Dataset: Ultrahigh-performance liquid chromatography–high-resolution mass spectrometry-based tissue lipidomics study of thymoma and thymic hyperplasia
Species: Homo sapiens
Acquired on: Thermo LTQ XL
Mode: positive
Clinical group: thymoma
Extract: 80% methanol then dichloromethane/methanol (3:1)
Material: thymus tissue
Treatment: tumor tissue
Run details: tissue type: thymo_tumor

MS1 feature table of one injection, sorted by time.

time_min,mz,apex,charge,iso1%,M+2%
16.84,978.845,8.7e4,1,63,21
16.84,102.869,5.6e4,-,-,-
16.84,865.722,1.0e4,1,59,-
16.84,708.509,8.7e3,-,-,-
16.86,102.757,9.6e4,-,-,-
16.86,324.216,4.8e4,1,13,-
16.86,912.798,4.0e4,1,65,-
16.86,105.871,2.3e4,-,-,-
16.86,940.829,1.3e4,-,-,-
16.86,927.793,9.2e3,-,-,-
16.86,955.768,8.3e3,-,-,-
16.86,945.728,8.2e3,1,80,-
16.87,716.632,1.6e4,1,48,-
16.87,929.752,1.6e4,1,77,28
16.87,839.706,8.6e3,1,56,-
16.87,813.692,7.9e3,-,-,-
16.89,436.340,3.5e4,-,-,-
16.89,113.107,1.1e4,-,-,-
16.90,694.647,1.6e4,1,37,-
16.90,205.085,1.5e4,-,-,-
16.90,121.120,8.1e3,-,-,-
16.92,369.350,2.2e4,1,30,-
16.92,905.771,9.1e3,-,-,-
16.94,854.726,1.9e4,-,-,-
16.94,952.809,9.2e3,-,-,-
16.95,692.631,1.5e4,-,-,-
16.95,848.889,1.4e4,-,-,-
16.95,901.041,1.0e4,-,-,-
16.95,942.829,8.7e3,-,-,-
16.97,874.693,5.2e4,-,-,-
16.97,103.316,4.3e4,-,-,-
16.97,906.755,4.1e4,-,-,-
16.97,874.587,2.4e4,3,188,-
16.97,874.603,2.4e4,3,86,-
16.97,852.778,2.3e4,-,-,-
16.97,212.195,1.6e4,-,-,-
16.97,198.680,1.3e4,-,-,-
16.97,944.824,1.2e4,-,-,-
16.97,827.708,1.1e4,1,77,-
16.97,901.645,1.1e4,-,-,-
16.97,897.720,9.1e3,-,-,-
16.98,103.205,8.8e4,-,-,-
16.98,901.757,7.4e4,1,40,22
16.98,901.835,6.0e4,1,59,-
16.98,273.493,3.9e4,-,-,-
16.98,198.686,3.7e4,-,-,-
16.98,875.866,3.5e4,1,56,-
16.98,225.203,3.2e4,2,33,-
16.98,901.717,2.6e4,-,-,-
16.98,901.674,1.9e4,-,-,-
16.98,869.698,1.5e4,-,-,-
16.98,221.915,1.4e4,-,-,-
16.98,874.489,1.2e4,2,143,-
16.98,198.694,1.1e4,-,-,-
16.98,880.762,1.0e4,-,-,-
16.98,222.038,9.0e3,-,-,-
17.00,875.846,7.8e4,1,40,-
17.00,196.795,5.8e4,-,-,-
17.00,218.699,4.7e4,2,25,-
17.00,875.685,3.8e4,-,-,-
17.00,218.950,2.5e4,-,-,-
17.00,874.510,2.4e4,3,222,-
17.00,225.453,2.1e4,-,-,-
17.00,429.344,2.0e4,-,-,-
17.00,922.731,2.0e4,-,-,-
17.00,875.076,1.9e4,-,-,-
17.00,618.253,1.7e4,-,-,-
17.00,957.864,1.7e4,1,83,-
17.00,218.824,1.5e4,-,-,-
17.00,875.615,1.5e4,-,-,-
17.00,875.159,1.4e4,-,-,-
17.00,839.734,1.4e4,1,63,-
17.00,196.716,1.4e4,-,-,-
17.00,212.446,1.0e4,-,-,-
17.00,603.489,7.9e3,-,-,-
17.01,283.741,4.5e4,-,-,-
17.01,198.683,4.0e4,-,-,-
17.01,900.722,3.9e4,1,76,-
17.01,875.705,3.1e4,1,44,-
17.01,900.911,2.7e4,-,-,-
17.01,848.710,2.5e4,1,60,-
17.01,921.725,2.0e4,-,-,-
17.01,966.015,1.9e4,-,-,-
17.01,848.839,1.8e4,-,-,-
17.01,900.955,1.8e4,-,-,-
17.01,941.823,1.8e4,-,-,-
17.01,601.482,1.5e4,-,-,-
17.01,875.626,1.5e4,3,184,-
17.01,601.430,1.5e4,-,-,-
17.01,196.876,1.4e4,-,-,-
17.01,1051.910,1.3e4,1,57,-
17.01,918.808,1.3e4,-,-,-
17.01,198.674,1.3e4,-,-,-
17.01,874.413,1.3e4,-,-,-
17.01,315.436,1.1e4,-,-,-
17.01,901.664,1.1e4,-,-,-
17.01,901.118,9.9e3,-,-,-
17.01,168.122,9.1e3,-,-,-
17.02,196.797,6.4e4,-,-,-
17.02,895.711,3.8e4,1,58,-
17.02,853.723,3.3e4,-,-,-
17.02,874.662,3.0e4,1,85,-
17.02,241.507,1.1e4,-,-,-
17.02,874.478,1.1e4,2,157,-
17.02,855.732,8.0e3,-,-,-
17.04,880.741,5.8e4,1,31,-
17.04,905.751,5.7e4,-,-,-
17.04,856.773,2.9e4,1,72,32
17.04,976.828,1.2e4,-,-,-
17.04,281.326,9.3e3,-,-,-
17.04,841.847,9.2e3,-,-,-
17.04,575.470,8.9e3,-,-,-
17.04,190.820,8.7e3,-,-,-
17.05,844.736,1.1e4,-,-,-
17.07,502.290,2.6e4,-,-,-
17.07,718.646,1.8e4,1,62,-
17.07,818.721,8.0e3,-,-,-
17.08,102.981,5.2e4,-,-,-
17.08,103.092,2.8e4,-,-,-
17.08,978.845,2.7e4,1,95,-
17.08,931.768,1.0e4,1,59,-
17.10,231.115,7.9e3,-,-,-
17.12,105.872,1.2e4,-,-,-
17.13,914.814,8.5e4,1,65,-
17.13,980.861,4.0e4,1,68,25
17.13,137.045,2.4e4,-,-,-
17.13,1176.925,9.1e3,1,99,-
17.15,436.340,3.6e4,1,23,-
17.15,942.844,2.6e4,1,51,-
17.15,867.738,1.1e4,-,-,-
17.15,893.754,8.0e3,1,79,-
17.16,324.216,5.7e4,-,-,-
17.16,116.143,5.3e4,-,-,-
17.16,829.723,1.3e4,1,50,-
17.16,908.802,9.6e3,1,76,-
17.20,1178.943,1.2e4,1,92,-
17.20,882.786,8.0e3,1,59,-
17.21,748.525,4.9e4,1,43,-
17.21,774.540,1.3e4,1,44,-
17.23,544.338,5.7e4,1,19,-
17.24,103.429,8.3e4,-,-,-
17.24,877.716,3.1e4,1,43,-
17.24,903.874,2.5e4,1,39,32
17.24,103.316,2.3e4,-,-,-
17.26,100.649,9.8e4,-,-,-
17.26,1152.925,8.9e4,1,67,29
17.26,880.810,7.2e4,-,-,-
17.26,956.860,7.1e4,1,62,27
17.26,103.205,5.3e4,-,-,-
17.26,103.540,4.4e4,-,-,-
17.26,196.793,4.0e4,-,-,-
17.26,219.203,3.3e4,2,24,-
17.26,877.933,2.4e4,-,-,-
17.26,219.454,1.8e4,-,-,-
17.26,877.053,1.7e4,-,-,-
17.26,198.692,1.6e4,-,-,-
17.26,198.680,1.5e4,-,-,-
17.26,903.728,1.2e4,-,-,-
17.26,212.699,1.0e4,-,-,-
17.26,219.328,7.7e3,-,-,-
17.26,222.419,7.7e3,-,-,-
17.27,903.849,7.5e4,1,66,-
17.27,907.767,5.7e4,1,81,21
17.27,897.728,3.8e4,1,54,25
17.27,905.805,2.6e4,-,-,-
17.27,878.855,2.5e4,-,-,-
17.27,923.741,2.4e4,1,60,-
17.27,198.686,2.3e4,-,-,-
17.27,225.707,2.0e4,2,44,-
17.27,854.793,1.9e4,-,-,-
17.27,827.778,1.8e4,-,-,-
17.27,794.737,1.8e4,-,-,-
17.27,930.883,1.6e4,-,-,-
17.27,100.316,1.4e4,-,-,-
17.27,369.350,1.3e4,-,-,-
17.27,877.009,1.2e4,-,-,-
17.27,225.957,1.1e4,-,-,-
17.27,618.258,1.1e4,-,-,-
17.27,877.063,1.0e4,-,-,-
17.27,668.631,9.4e3,-,-,-
17.27,460.267,7.8e3,-,-,-
17.29,881.753,8.5e4,1,65,21
17.29,855.739,3.6e4,1,64,-
17.29,876.732,2.2e4,-,-,-
17.29,429.353,1.4e4,-,-,-
17.29,871.714,1.2e4,1,65,-
17.29,577.487,1.2e4,-,-,-
17.29,603.501,1.0e4,1,54,-
17.29,315.444,8.4e3,-,-,-
17.29,577.448,8.0e3,-,-,-
17.30,528.306,8.1e4,1,20,-
17.30,196.795,3.3e4,-,-,-
17.30,283.741,3.0e4,-,-,-
17.30,902.718,2.3e4,-,-,-
17.30,850.739,2.0e4,-,-,-
17.30,520.338,1.3e4,-,-,-
17.30,961.896,1.1e4,-,-,-
17.30,850.729,8.4e3,-,-,-
17.30,241.511,7.9e3,-,-,-
17.32,858.789,4.8e4,1,57,-
17.32,1128.924,2.1e4,1,93,32
17.32,884.803,1.8e4,1,44,-
17.32,1102.907,1.3e4,-,-,-
17.33,832.774,2.0e4,1,80,-
17.33,981.863,1.1e4,-,-,-
17.33,1110.876,8.0e3,-,-,-
17.35,886.819,1.2e4,-,-,-
17.35,572.254,1.1e4,-,-,-
17.36,196.797,2.0e4,-,-,-
17.36,746.678,1.4e4,1,46,-
17.36,116.106,1.1e4,-,-,-
17.36,808.772,9.8e3,-,-,-
17.38,478.291,7.5e4,1,18,-
17.38,954.844,6.4e4,1,69,-
17.38,860.803,1.9e4,1,62,-
17.39,916.829,8.0e4,1,62,-
17.41,944.860,2.3e4,1,71,-
17.41,834.789,1.9e4,1,48,-
17.41,700.524,1.7e4,1,37,-
17.41,726.541,1.7e4,1,39,-
17.44,504.306,3.4e4,1,16,-
17.44,857.754,1.7e4,1,47,-
17.46,738.540,8.2e3,1,47,-
17.49,526.291,9.1e4,1,17,-
17.49,776.555,2.3e4,1,41,-
17.49,1180.956,1.3e4,1,77,47
17.51,103.429,4.0e4,-,-,-
17.51,103.540,2.1e4,-,-,-
17.51,982.876,1.1e4,1,81,-
17.51,935.801,7.8e3,1,68,-
17.53,522.353,1.3e4,1,23,-
17.53,905.791,1.2e4,1,61,-
17.54,100.762,7.9e4,-,-,-
17.54,103.653,6.5e4,-,-,-
17.54,909.784,4.4e4,1,62,17
17.54,103.764,3.7e4,-,-,-
17.54,1130.940,3.2e4,1,70,32
17.54,905.867,1.9e4,-,-,-
17.54,925.758,1.7e4,1,64,-
17.56,1104.926,3.6e4,1,77,23
17.56,883.769,3.3e4,1,60,17
17.56,778.571,2.5e4,1,45,-
17.56,496.337,2.1e4,1,26,-
17.56,899.743,8.8e3,1,86,-
17.57,860.805,2.0e4,1,52,-
17.57,196.797,1.5e4,-,-,-
17.57,1138.912,7.9e3,1,64,-
17.59,886.817,1.4e4,1,60,-
17.62,728.556,5.9e4,1,40,10
17.62,454.291,1.3e4,-,-,-
17.64,862.819,1.7e4,1,55,28
17.64,888.835,8.9e3,1,68,-
17.65,918.845,3.3e4,1,66,-
17.65,478.291,2.9e4,1,20,-
17.67,892.830,6.0e4,1,51,-
17.67,920.860,2.7e4,-,-,-
17.67,836.803,1.5e4,1,49,-
17.67,946.876,1.3e4,1,72,28
17.67,502.496,1.3e4,1,43,-
17.69,866.814,2.9e4,1,63,-
17.70,504.305,1.0e4,-,-,-
17.70,885.785,9.0e3,1,58,-
17.70,754.573,8.1e3,-,-,-
17.74,530.322,6.0e4,1,21,-
17.74,780.587,1.9e4,1,59,-
17.74,984.891,1.1e4,1,70,-
17.76,958.876,3.7e4,-,-,-
17.76,986.906,1.3e4,1,64,-
17.77,960.892,5.3e4,1,62,15
17.77,103.653,9.2e3,-,-,-
17.79,114.065,9.7e3,-,-,-
17.81,100.762,3.5e4,-,-,-
17.81,100.874,1.8e4,-,-,-
17.81,103.877,1.2e4,-,-,-
17.81,911.800,1.0e4,1,56,21
17.84,121.119,8.2e3,-,-,-
17.86,504.512,8.5e4,1,25,2
17.86,480.306,5.4e4,1,17,-
17.86,530.527,2.9e4,1,27,-
17.86,240.268,1.3e4,-,-,-
17.86,935.920,9.9e3,-,-,-
17.88,730.571,2.7e4,1,41,-
17.88,196.792,8.4e3,-,-,-
17.89,116.143,7.2e4,-,-,-
17.93,895.848,1.3e4,-,-,-
